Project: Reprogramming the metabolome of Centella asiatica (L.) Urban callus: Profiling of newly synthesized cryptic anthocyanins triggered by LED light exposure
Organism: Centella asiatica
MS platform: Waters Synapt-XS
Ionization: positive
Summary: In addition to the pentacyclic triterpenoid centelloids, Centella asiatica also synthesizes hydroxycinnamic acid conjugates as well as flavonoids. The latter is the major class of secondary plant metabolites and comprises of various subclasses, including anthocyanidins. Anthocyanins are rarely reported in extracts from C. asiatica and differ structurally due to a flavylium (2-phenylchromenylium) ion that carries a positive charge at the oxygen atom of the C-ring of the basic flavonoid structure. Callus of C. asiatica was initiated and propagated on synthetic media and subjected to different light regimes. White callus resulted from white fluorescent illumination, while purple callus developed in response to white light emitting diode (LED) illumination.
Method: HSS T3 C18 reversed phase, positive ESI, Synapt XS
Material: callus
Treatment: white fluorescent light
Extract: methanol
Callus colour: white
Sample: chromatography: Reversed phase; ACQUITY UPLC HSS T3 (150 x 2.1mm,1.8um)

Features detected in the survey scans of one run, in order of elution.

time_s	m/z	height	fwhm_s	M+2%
190	162.071	3.9e3	5	6
190	361.139	1.1e4	18	3
190	303.130	8.8e3	15	4
190	231.068	4.2e3	16	-
190	377.114	2.4e3	17	-
191	321.142	5.9e3	15	-
191	339.154	5.3e3	16	-
201	247.148	8.6e2	9	-
204	228.152	1.4e3	6	-
215	205.113	3.5e4	7	1
215	188.086	2.0e4	7	1
218	543.261	1.4e4	8	-
218	215.156	5.6e3	7	-
219	355.130	8.9e2	16	-
219	408.161	9.5e2	6	-
222	361.138	8.2e3	3	-
223	249.080	1.3e3	16	-
228	377.114	1.7e3	17	-
229	229.137	1.4e3	10	-
229	261.111	1.0e3	13	-
230	356.182	1.3e4	16	-
230	303.131	7.1e3	16	4
231	361.139	9.1e3	12	-
232	231.068	3.0e3	16	-
232	321.142	4.2e3	16	-
232	339.154	3.1e3	15	-
233	357.186	1.8e3	16	-
233	261.143	1.4e3	3	-
233	362.142	1.1e3	16	-
235	261.141	1.0e3	6	-
247	228.153	1.0e3	5	-
255	408.163	1.0e3	1	-
261	409.164	3.2e3	4	-
262	408.160	1.7e4	4	-
263	195.129	1.0e3	7	-
268	321.143	1.4e3	15	-
269	356.183	2.2e3	14	-
275	361.138	2.0e3	14	-
275	303.131	1.8e3	19	-
279	298.119	3.3e3	4	-
284	283.186	1.3e3	8	-
284	265.174	9.0e2	7	-
285	237.141	1.4e3	5	-
287	261.165	1.4e3	11	-
312	190.065	9.1e2	8	-
315	394.165	1.7e3	22	-
322	436.178	8.8e2	8	-
322	441.134	1.0e3	18	-
324	325.117	1.4e3	65	-
335	229.136	8.7e2	15	-
344	217.115	2.0e3	6	-
346	195.129	1.2e3	7	-
349	350.196	8.6e2	2	-
351	350.197	9.4e2	8	-
351	426.231	8.7e2	10	-
354	295.151	1.4e3	13	-
360	261.144	3.4e3	6	4
371	331.125	9.2e2	4	-
371	326.169	2.0e3	12	-
372	331.124	9.5e2	9	-
389	303.110	1.4e3	8	-
393	261.144	8.0e3	5	-
393	396.180	2.3e3	14	7
394	401.136	2.6e3	13	-
396	213.140	1.0e3	5	-
402	231.131	1.5e3	6	-
403	361.167	1.4e3	5	-
404	355.130	2.4e4	11	3
404	163.052	4.7e3	12	-
406	377.113	1.4e3	14	-
406	731.236	8.6e2	6	-
410	280.103	3.3e3	10	-
410	279.159	9.5e2	5	-
423	447.174	9.9e2	5	-
424	163.052	1.1e3	10	-
424	197.143	7.5e3	4	-
426	227.156	9.1e2	5	-
427	420.219	1.2e3	8	-
428	229.172	3.1e3	4	-
431	398.139	1.1e3	7	-
431	363.099	8.8e2	5	-
432	177.069	8.7e2	6	-
432	195.081	8.7e2	6	-
434	197.143	1.3e4	5	-
436	326.170	1.6e3	6	-
436	331.125	8.7e2	5	-
437	243.153	1.7e3	5	-
437	364.152	1.3e3	10	-
440	302.136	8.6e2	6	-
443	229.172	2.0e3	5	-
444	279.115	1.3e3	23	-
450	697.215	2.1e3	10	-
453	243.152	1.4e3	5	-
454	339.193	1.4e3	8	-
456	450.145	5.4e3	14	-
456	287.077	2.0e3	2	-
458	229.119	1.6e3	3	-
459	449.144	2.9e4	12	-
462	227.157	4.7e3	4	-
464	388.217	8.5e2	4	-
469	586.206	1.1e3	3	-
472	391.238	1.2e3	3	-
476	509.217	2.5e3	7	-
476	367.187	1.1e3	6	-
477	389.172	1.1e3	5	-
488	502.252	1.1e3	4	9
490	433.158	1.1e3	2	-
496	181.111	1.1e3	4	-
496	229.119	2.6e3	3	6
502	433.146	2.2e3	7	9
504	365.162	1.7e3	4	-
505	310.115	6.0e3	5	-
505	427.190	1.2e3	3	-
505	177.069	1.1e3	5	-
505	553.162	5.4e3	3	-
506	554.165	1.4e3	4	-
507	281.171	1.7e3	4	-
507	410.141	1.2e3	4	-
509	404.186	1.1e3	5	-
513	339.134	1.0e3	5	-
515	411.125	9.4e2	8	-
515	516.254	2.4e3	3	-
517	535.150	1.9e4	8	-
517	166.099	1.1e3	6	-
517	245.205	2.2e3	3	-
518	537.157	1.0e3	9	-
519	305.126	1.1e3	2	-
520	334.118	9.0e2	4	-
522	713.211	2.6e3	3	-
524	783.225	9.1e2	8	-
525	420.218	1.1e3	3	-
526	209.145	1.2e3	3	-
526	463.159	4.4e3	7	7
529	447.175	1.3e4	2	4
531	163.052	1.3e3	4	-
531	337.118	5.5e3	4	-
533	429.136	2.3e3	3	7
533	411.124	1.4e3	3	-
534	209.145	2.1e3	3	-
539	425.233	9.4e2	5	-
540	423.212	5.6e3	3	-
540	293.139	2.4e3	3	10
540	445.196	2.2e3	3	12
542	476.213	9.4e2	2	-
543	481.168	1.1e3	3	-
543	193.102	2.2e3	3	-
543	209.145	1.6e3	3	-
544	447.175	2.7e3	2	7
544	553.163	1.8e3	11	-
545	305.124	1.0e3	3	-
546	535.151	2.5e5	6	4
546	535.411	8.6e2	3	-
547	287.078	2.2e3	6	-
551	209.145	2.5e3	3	-
551	183.107	1.1e3	3	-
551	179.084	1.1e3	3	-
552	355.130	1.2e3	3	6
552	197.096	1.1e3	3	-
552	446.200	1.9e3	3	-
552	163.089	1.4e3	3	-
552	451.157	1.2e3	3	-
552	559.153	3.8e3	3	-
552	411.162	8.8e2	3	-
553	345.142	1.6e3	3	-
553	340.186	2.8e3	3	-
553	231.070	1.2e3	3	-
553	231.068	1.3e3	4	-
555	386.137	1.3e3	4	-
555	181.064	1.7e3	5	-
556	384.123	1.9e3	5	-
556	347.176	8.8e2	3	7
556	163.052	1.3e3	5	-
559	227.157	9.9e2	3	-
561	551.146	1.1e3	3	-
563	537.164	1.8e3	3	9
563	467.151	1.2e3	3	12
563	188.143	8.9e2	2	-
564	462.196	1.2e3	4	-
564	681.256	1.4e3	3	-
565	549.167	1.3e3	6	-
565	369.148	5.9e4	3	2
565	177.069	1.4e4	3	2
565	391.130	3.4e3	3	-
565	759.269	2.8e3	3	11
565	186.069	1.3e3	3	-
568	316.247	9.0e3	3	3
568	740.287	1.0e3	4	13
568	470.196	1.1e3	2	12
571	211.160	3.7e3	3	-
571	519.154	1.4e4	4	5
571	416.189	1.7e3	3	-
572	480.206	1.6e3	2	-
573	470.196	1.0e3	3	15
574	727.230	8.8e2	2	-
576	459.220	3.4e3	4	-
576	454.263	3.0e3	3	-
577	413.169	2.8e3	2	9
578	480.208	1.5e3	3	-
578	279.192	3.2e3	3	-
578	413.171	2.6e3	3	-
579	211.161	5.9e3	3	-
579	636.188	4.1e3	3	12
579	470.196	1.4e3	3	-
579	605.236	2.3e3	3	8
580	579.181	2.4e3	15	10
581	352.188	2.3e3	3	-
581	357.144	1.5e3	3	-
581	480.207	3.1e3	2	8
581	506.226	2.1e3	4	6
581	511.179	1.0e3	4	-
582	349.156	9.5e2	3	-
583	549.169	2.7e4	5	-
583	551.173	1.5e3	6	-
583	413.171	1.3e3	2	10
584	550.171	6.6e3	5	-
586	529.244	2.0e3	3	10
586	347.176	1.6e3	3	-
586	722.194	1.2e3	3	-
587	595.249	1.4e3	3	-
588	211.161	7.6e3	3	2
589	413.171	1.8e4	2	6
589	636.188	3.7e3	3	12
589	338.233	1.0e3	3	-
591	480.206	2.9e3	2	12
591	908.271	1.4e3	3	26
591	822.268	3.8e3	5	18
594	455.153	2.0e3	3	9
594	537.165	1.9e3	3	-
594	437.143	1.2e3	3	-
595	360.219	9.8e2	2	-
596	482.221	1.3e3	2	13
596	443.183	1.3e3	3	-
597	424.157	2.2e3	3	8
597	446.142	1.2e3	2	-
599	446.201	1.9e3	3	-
599	163.088	1.6e3	3	-
599	451.157	1.5e3	3	-
600	374.174	1.9e3	3	-
600	379.130	1.3e3	2	-
601	404.186	1.1e3	3	-
601	409.142	1.8e3	3	-
603	567.179	3.7e3	3	9
604	211.160	1.2e4	3	2
604	475.219	1.3e3	3	-
606	722.195	5.6e3	3	11
607	679.241	1.3e3	3	11
610	388.154	1.3e3	2	6
610	393.110	1.1e3	3	-
611	479.119	1.0e5	3	3
611	303.074	2.1e4	3	2
613	754.304	9.7e2	3	-
613	372.221	1.5e3	3	-
614	245.148	6.7e3	2	-
614	908.276	5.0e3	3	16
615	722.196	4.3e3	3	14
616	243.133	1.0e4	2	-
616	261.143	5.7e3	2	-
616	215.135	1.8e3	2	-
617	465.139	7.7e3	2	4
617	303.073	4.5e3	3	3
624	249.131	2.6e3	3	-
626	556.321	1.5e3	1	-
627	650.205	3.3e3	3	14
628	355.202	8.9e2	2	-
629	403.094	2.9e3	3	4
629	398.140	7.1e3	3	4
629	177.068	5.7e3	3	3
630	195.080	1.1e4	2	2
630	236.112	8.6e2	3	-
630	357.161	1.1e3	3	-
630	836.283	1.1e3	3	17
631	551.148	7.3e4	3	4
631	303.074	9.0e3	3	3
631	304.076	1.3e3	2	-
632	499.163	3.4e3	3	8
632	517.174	8.3e3	3	6
632	163.052	1.2e3	3	-
634	503.252	8.7e2	2	-
634	693.293	1.4e3	3	11
635	347.175	9.3e2	3	-
636	245.149	1.2e4	2	2
636	286.178	1.1e3	3	-
637	359.160	5.4e3	3	-
637	534.335	8.6e2	9	-
637	319.164	1.0e3	2	-
638	231.069	1.9e3	3	-
638	354.203	5.7e3	3	3
638	423.126	1.7e3	2	6
638	360.163	8.4e2	3	-
638	603.184	2.4e3	3	12
638	249.131	2.4e3	2	-
639	249.134	2.2e3	2	-
640	517.175	4.5e4	3	4
641	499.164	5.8e4	3	4
641	163.052	2.6e3	5	-
641	303.074	1.6e3	2	-
642	551.148	3.2e3	3	6
643	423.126	1.0e4	3	5
643	585.171	6.5e3	3	6
643	463.124	3.9e3	3	6
643	603.183	8.0e3	3	7
644	686.319	1.3e3	3	9
644	249.133	2.4e3	3	-
644	287.079	1.3e3	2	-
644	386.259	1.1e3	2	-
644	691.277	9.8e2	4	18
644	497.204	9.2e2	3	-
645	665.260	4.8e3	3	9
645	417.187	1.1e3	4	-
645	736.214	2.8e3	3	12
646	922.296	2.1e3	3	19
647	480.284	1.5e3	2	-
647	449.139	9.3e2	2	-
649	249.132	3.0e3	3	5
650	507.201	1.9e3	3	-
650	537.166	1.3e3	2	11
651	619.251	2.3e3	3	10
651	659.247	8.8e2	2	-
652	589.238	1.6e3	2	-
653	388.191	3.5e3	2	5
653	393.147	2.0e3	3	7
656	279.117	8.8e2	4	-
656	517.175	9.2e3	3	5
656	499.163	3.1e3	3	8
656	691.276	2.2e3	3	10
656	686.320	1.9e3	3	12
656	163.052	1.7e3	3	-
656	497.205	1.1e3	3	-
656	249.132	4.4e3	3	-
657	669.295	1.3e3	3	-
657	493.137	2.4e4	3	4
658	317.090	7.2e3	3	3
658	479.157	5.5e3	2	7
659	533.244	8.2e3	2	7
659	355.182	2.0e3	3	-
661	750.339	1.5e3	2	14
661	503.231	1.1e3	3	9
662	287.078	1.8e3	2	-
662	720.325	1.6e3	3	-
662	535.151	1.1e4	3	5
662	436.253	1.3e4	4	3
662	401.212	1.1e3	7	-
663	181.064	4.1e3	3	-
663	585.170	2.4e3	3	8
663	261.081	1.0e3	4	-
663	423.126	4.2e3	3	5
663	603.183	8.4e3	4	5
663	1205.359	7.9e3	2	21
663	441.138	2.8e3	4	6
663	620.208	1.1e3	5	-
664	163.052	7.2e3	4	-
665	231.070	1.0e3	3	-
665	249.080	1.0e3	3	-
665	290.109	8.5e2	2	-
665	441.208	1.0e4	2	4
665	383.200	1.3e3	3	-
665	489.274	1.2e3	2	9
667	720.325	1.5e3	4	-
667	401.193	1.9e3	2	8
667	750.340	1.2e3	3	25
668	249.132	1.5e3	3	-
670	436.252	2.5e3	2	-
671	690.313	1.1e3	3	17
673	501.178	1.0e3	3	-
673	317.091	5.1e3	3	4
673	483.167	1.1e3	3	16
673	565.165	6.6e4	3	4
673	587.150	1.6e3	3	10
676	503.253	1.5e3	2	-
676	343.144	8.5e2	2	-
677	355.181	3.9e3	3	-
677	513.179	3.0e3	3	-
677	654.289	1.4e3	3	-
678	531.192	6.9e3	3	6
678	177.069	1.5e3	3	-
678	619.252	1.8e4	2	6
678	356.186	9.5e2	3	-
678	659.247	8.8e2	3	-
680	589.238	6.9e3	3	7
680	325.169	1.5e3	3	-
680	375.211	1.5e3	2	-
681	425.273	2.9e3	2	7
681	423.126	9.9e2	3	-
682	443.224	1.6e3	3	-
682	438.268	1.9e3	2	-
683	667.275	8.8e2	3	14
683	401.192	7.4e3	2	6
683	521.171	3.2e3	2	-
683	419.203	1.8e3	3	-
683	265.129	1.2e3	2	-
683	205.103	9.1e2	2	-
683	689.260	4.2e3	3	7
683	684.304	3.9e3	3	10
683	330.135	8.6e2	2	-
684	617.201	2.4e3	3	8
685	437.143	4.5e3	3	5
685	599.189	2.5e3	3	-
688	531.193	3.5e4	3	4
688	513.181	4.4e4	3	4
689	177.069	2.0e3	6	-
